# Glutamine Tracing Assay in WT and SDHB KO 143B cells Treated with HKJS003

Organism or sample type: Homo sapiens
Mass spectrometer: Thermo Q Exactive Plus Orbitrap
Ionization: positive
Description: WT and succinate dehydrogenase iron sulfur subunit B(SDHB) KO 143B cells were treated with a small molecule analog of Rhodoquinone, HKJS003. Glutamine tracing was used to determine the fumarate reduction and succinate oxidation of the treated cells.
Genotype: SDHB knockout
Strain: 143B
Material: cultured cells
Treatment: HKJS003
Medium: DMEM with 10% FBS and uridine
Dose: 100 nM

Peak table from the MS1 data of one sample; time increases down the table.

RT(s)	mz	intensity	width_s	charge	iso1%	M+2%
690	375.045	2.7e4	22	-	-	-
690	123.117	2.7e4	15	-	-	-
692	114.105	2.4e4	29	-	-	-
693	374.031	6.7e4	33	-	-	-
693	91.054	4.9e4	10	-	-	-
693	424.102	4.4e4	13	-	-	-
693	216.160	2.9e4	16	-	-	-
695	345.080	1.3e5	64	-	-	-
695	218.984	3.4e4	41	-	-	-
695	760.221	2.7e4	10	-	-	-
695	172.147	2.5e4	52	-	-	-
696	399.034	1.3e5	32	-	-	-
696	379.047	7.4e4	44	-	-	-
696	141.066	2.8e4	28	-	-	-
696	167.118	2.4e4	20	-	-	-
696	110.097	2.4e4	16	-	-	-
696	313.322	2.3e4	10	-	-	-
696	201.160	2.3e4	13	-	-	-
697	369.250	3.4e5	19	1	21	-
697	378.049	2.6e5	58	-	-	-
697	409.024	1.3e5	42	-	-	-
697	189.135	6.3e4	17	-	-	-
697	149.060	3.6e4	76	-	-	-
697	124.059	3.0e4	16	-	-	-
697	91.071	2.8e4	29	-	-	-
697	362.045	2.8e4	23	-	-	-
697	440.997	2.8e4	30	-	-	-
697	135.067	2.6e4	16	-	-	-
697	425.989	2.4e4	10	-	-	-
699	380.045	5.4e4	44	-	-	-
699	118.091	4.7e4	28	-	-	-
699	72.045	3.1e4	26	-	-	-
699	84.056	3.0e4	12	-	-	-
699	150.128	3.0e4	20	-	-	-
699	156.133	2.9e4	55	-	-	-
699	220.170	2.7e4	25	-	-	-
699	76.104	2.5e4	19	-	-	-
699	214.180	2.4e4	10	-	-	-
700	144.102	3.7e5	20	1	8	-
700	185.129	1.2e5	22	-	-	-
